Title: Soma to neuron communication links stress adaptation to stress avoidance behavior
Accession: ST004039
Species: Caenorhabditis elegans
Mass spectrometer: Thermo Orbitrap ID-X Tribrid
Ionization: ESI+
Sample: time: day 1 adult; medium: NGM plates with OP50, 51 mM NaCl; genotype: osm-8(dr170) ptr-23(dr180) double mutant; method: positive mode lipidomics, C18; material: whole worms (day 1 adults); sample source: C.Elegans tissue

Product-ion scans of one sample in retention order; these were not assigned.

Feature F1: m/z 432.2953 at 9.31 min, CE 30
strong (>30%): 317.665 285.007 249.944 195.033 132.069 88.112

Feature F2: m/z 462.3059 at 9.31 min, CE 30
strong (>30%): 459.280 233.836 88.111 57.625

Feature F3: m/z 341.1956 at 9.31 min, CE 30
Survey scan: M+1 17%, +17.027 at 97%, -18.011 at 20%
strong (>30%): 208.725 169.086 106.471 87.332 73.224

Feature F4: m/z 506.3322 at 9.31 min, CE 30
strong (>30%): 351.555 340.979 304.497 291.640 143.535 106.785 95.087 78.084 56.677

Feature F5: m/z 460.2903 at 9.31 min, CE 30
strong (>30%): 159.065 119.085 91.043 88.112 57.890

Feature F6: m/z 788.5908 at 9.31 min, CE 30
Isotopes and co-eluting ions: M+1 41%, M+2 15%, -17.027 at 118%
strong (>30%): 184.073
medium (5-30%): 730.530
weak (<5%): 212.773 114.101

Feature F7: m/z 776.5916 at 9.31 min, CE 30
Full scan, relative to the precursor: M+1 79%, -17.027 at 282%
strong (>30%): 184.073
medium (5-30%): 758.961 357.943 161.079

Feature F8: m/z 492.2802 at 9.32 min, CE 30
strong (>30%): 460.060 421.232 88.112 87.923

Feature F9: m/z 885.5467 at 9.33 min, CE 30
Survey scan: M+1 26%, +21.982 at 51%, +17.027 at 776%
strong (>30%): 625.519 341.303 184.073
medium (5-30%): 875.691 603.433 492.464 145.150 95.086

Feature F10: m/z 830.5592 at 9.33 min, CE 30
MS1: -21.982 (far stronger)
strong (>30%): 647.492 184.073 146.982
medium (5-30%): 830.561 771.480 646.490 645.487 625.510
weak (<5%): 394.373 311.085 147.986 124.999

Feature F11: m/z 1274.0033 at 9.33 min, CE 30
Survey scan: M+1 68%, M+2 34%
strong (>30%): 184.073
medium (5-30%): 832.735 714.480 269.958

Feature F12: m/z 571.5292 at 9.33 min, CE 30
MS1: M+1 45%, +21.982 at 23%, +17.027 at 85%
strong (>30%): 501.496 327.999 317.966 246.296 244.098

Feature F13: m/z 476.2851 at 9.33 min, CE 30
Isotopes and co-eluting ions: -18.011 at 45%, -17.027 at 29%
strong (>30%): 359.216 354.828 220.161 180.116 147.086 102.852

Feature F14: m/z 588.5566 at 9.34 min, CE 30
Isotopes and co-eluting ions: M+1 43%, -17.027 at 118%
strong (>30%): 419.753 271.712 214.271 135.078 83.085

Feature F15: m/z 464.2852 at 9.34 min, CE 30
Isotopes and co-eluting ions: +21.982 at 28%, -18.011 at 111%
strong (>30%): 428.391 214.070 60.959

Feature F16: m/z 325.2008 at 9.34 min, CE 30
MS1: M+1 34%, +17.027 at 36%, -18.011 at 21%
strong (>30%): 182.497 167.742 106.492 73.548 69.172

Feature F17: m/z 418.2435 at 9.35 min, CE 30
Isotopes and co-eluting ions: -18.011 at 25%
strong (>30%): 213.096 147.130 137.220 93.142 79.719 57.263 55.064 51.833

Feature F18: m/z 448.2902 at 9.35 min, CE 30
strong (>30%): 208.508 108.727 91.657 88.112 72.839 59.643 55.196

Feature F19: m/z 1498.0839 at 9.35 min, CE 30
strong (>30%): 184.073
medium (5-30%): 768.547 730.537

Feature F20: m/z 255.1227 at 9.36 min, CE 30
strong (>30%): 144.464

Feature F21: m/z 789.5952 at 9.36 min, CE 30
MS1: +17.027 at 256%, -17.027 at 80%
strong (>30%): 731.457 607.469 184.073 146.982
medium (5-30%): 585.488 512.681 185.077 86.096
weak (<5%): 754.665 714.270 245.723

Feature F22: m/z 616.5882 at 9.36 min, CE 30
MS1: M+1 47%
strong (>30%): 109.017 68.983 66.639

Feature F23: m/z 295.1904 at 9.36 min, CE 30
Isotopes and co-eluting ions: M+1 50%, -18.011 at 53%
strong (>30%): 168.577 100.840 93.430 69.007

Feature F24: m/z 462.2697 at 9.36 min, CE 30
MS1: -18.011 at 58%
strong (>30%): 309.749 214.961 202.104 177.009 166.208 156.069 78.093 58.916

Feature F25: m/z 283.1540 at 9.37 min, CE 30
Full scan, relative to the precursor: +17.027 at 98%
strong (>30%): 123.082 81.016 80.049 76.998

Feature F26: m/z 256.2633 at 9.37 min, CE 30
strong (>30%): 256.264 94.940
medium (5-30%): 220.791 93.042

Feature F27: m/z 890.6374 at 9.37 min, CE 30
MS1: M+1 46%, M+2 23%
strong (>30%): 184.073
medium (5-30%): 832.595

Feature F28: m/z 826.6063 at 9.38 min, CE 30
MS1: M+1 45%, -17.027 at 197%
strong (>30%): 184.073
medium (5-30%): 768.557

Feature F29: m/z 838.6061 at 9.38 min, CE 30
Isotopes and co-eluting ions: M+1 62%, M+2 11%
strong (>30%): 184.073
weak (<5%): 780.554 707.086 185.077

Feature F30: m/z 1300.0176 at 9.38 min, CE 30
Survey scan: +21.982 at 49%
strong (>30%): 266.938 184.073 143.207

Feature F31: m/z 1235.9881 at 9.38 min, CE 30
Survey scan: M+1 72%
strong (>30%): 184.074
medium (5-30%): 1163.734 1024.415 1010.353

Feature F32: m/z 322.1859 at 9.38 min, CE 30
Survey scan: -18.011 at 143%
strong (>30%): 199.282 161.878 134.450 117.121 99.630 89.593 85.464 73.304 72.843 58.969

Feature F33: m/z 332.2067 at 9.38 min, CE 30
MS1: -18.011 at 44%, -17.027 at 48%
strong (>30%): 62.094 53.745 52.258 50.686

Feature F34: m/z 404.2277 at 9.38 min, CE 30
strong (>30%): 168.112 157.005 97.065 88.112

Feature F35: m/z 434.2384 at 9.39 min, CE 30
strong (>30%): 403.497 172.488 147.865 102.840 82.064 67.833

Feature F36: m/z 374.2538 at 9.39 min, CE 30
strong (>30%): 192.897 179.473 115.110 94.539 57.256 55.854

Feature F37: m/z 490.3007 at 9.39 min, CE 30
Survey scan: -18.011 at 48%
strong (>30%): 439.344 420.053 311.295 70.892

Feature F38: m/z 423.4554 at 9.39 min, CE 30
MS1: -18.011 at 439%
strong (>30%): 193.882 85.970 73.964

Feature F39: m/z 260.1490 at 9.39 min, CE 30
strong (>30%): 200.500 163.777 104.447 80.571 66.743 51.735

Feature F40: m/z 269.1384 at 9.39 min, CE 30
strong (>30%): 222.564 183.260 130.848 112.215 111.045 102.305 88.239 71.571 66.210

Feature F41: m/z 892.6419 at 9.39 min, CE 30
strong (>30%): 252.035 211.955 184.074 130.037

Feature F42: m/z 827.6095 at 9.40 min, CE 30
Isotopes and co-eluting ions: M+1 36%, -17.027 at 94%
strong (>30%): 645.485 184.073 146.982
medium (5-30%): 769.475 623.504 339.292 185.077

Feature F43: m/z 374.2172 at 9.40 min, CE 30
strong (>30%): 203.546 191.601 76.316 60.804 59.417 53.590

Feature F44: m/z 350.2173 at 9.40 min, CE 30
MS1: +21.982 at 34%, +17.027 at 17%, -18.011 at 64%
strong (>30%): 334.593 319.653 189.768 150.695 110.459 107.468 57.637

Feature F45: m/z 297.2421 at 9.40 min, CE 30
strong (>30%): 276.782 79.107 76.674 70.203 69.352 60.716

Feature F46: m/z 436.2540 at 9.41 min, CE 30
strong (>30%): 401.717 149.024 141.826 110.998

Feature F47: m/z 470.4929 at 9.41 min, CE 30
strong (>30%): 158.847 103.921 102.941 57.061

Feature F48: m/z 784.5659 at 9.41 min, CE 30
strong (>30%): 186.077 185.077 184.073
medium (5-30%): 187.082
weak (<5%): 640.175 591.107 423.822 216.905

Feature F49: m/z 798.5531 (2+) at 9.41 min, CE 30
strong (>30%): 184.073
medium (5-30%): 1334.741 1060.531 645.488 607.472 483.100 293.706 282.935 216.888 185.077

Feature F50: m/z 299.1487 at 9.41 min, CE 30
strong (>30%): 165.941 120.220 112.208 58.289 55.178

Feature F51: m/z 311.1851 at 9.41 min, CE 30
strong (>30%): 114.135 66.204 56.964

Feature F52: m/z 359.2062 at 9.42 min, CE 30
strong (>30%): 293.043 102.901 67.084

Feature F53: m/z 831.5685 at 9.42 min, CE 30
strong (>30%): 184.073

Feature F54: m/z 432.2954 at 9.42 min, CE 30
strong (>30%): 164.937 119.085 88.112 60.079

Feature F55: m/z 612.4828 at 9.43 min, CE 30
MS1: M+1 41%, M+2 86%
strong (>30%): 368.351
medium (5-30%): 612.483 396.304 248.039

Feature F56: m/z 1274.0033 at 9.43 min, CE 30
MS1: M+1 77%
strong (>30%): 1196.709 364.369 184.074 138.860

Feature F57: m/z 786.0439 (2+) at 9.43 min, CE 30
strong (>30%): 184.073
medium (5-30%): 333.316 186.078

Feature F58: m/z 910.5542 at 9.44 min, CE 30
strong (>30%): 828.559 769.481 645.486 184.073 146.982
medium (5-30%): 433.717 232.074

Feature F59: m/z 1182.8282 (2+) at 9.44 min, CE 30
strong (>30%): 184.073
medium (5-30%): 1891.608 607.477 545.102 312.477

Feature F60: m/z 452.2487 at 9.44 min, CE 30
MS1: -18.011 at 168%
strong (>30%): 302.402 133.828 78.226 61.033 57.589

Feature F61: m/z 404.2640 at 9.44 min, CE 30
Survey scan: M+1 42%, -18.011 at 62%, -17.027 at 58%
strong (>30%): 356.337 207.756 156.231 101.605 74.951

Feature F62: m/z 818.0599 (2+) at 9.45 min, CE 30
strong (>30%): 184.073
medium (5-30%): 828.549 769.474 646.493 645.483
weak (<5%): 524.314 185.077

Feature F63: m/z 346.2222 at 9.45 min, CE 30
strong (>30%): 206.353 133.743 86.375 58.889
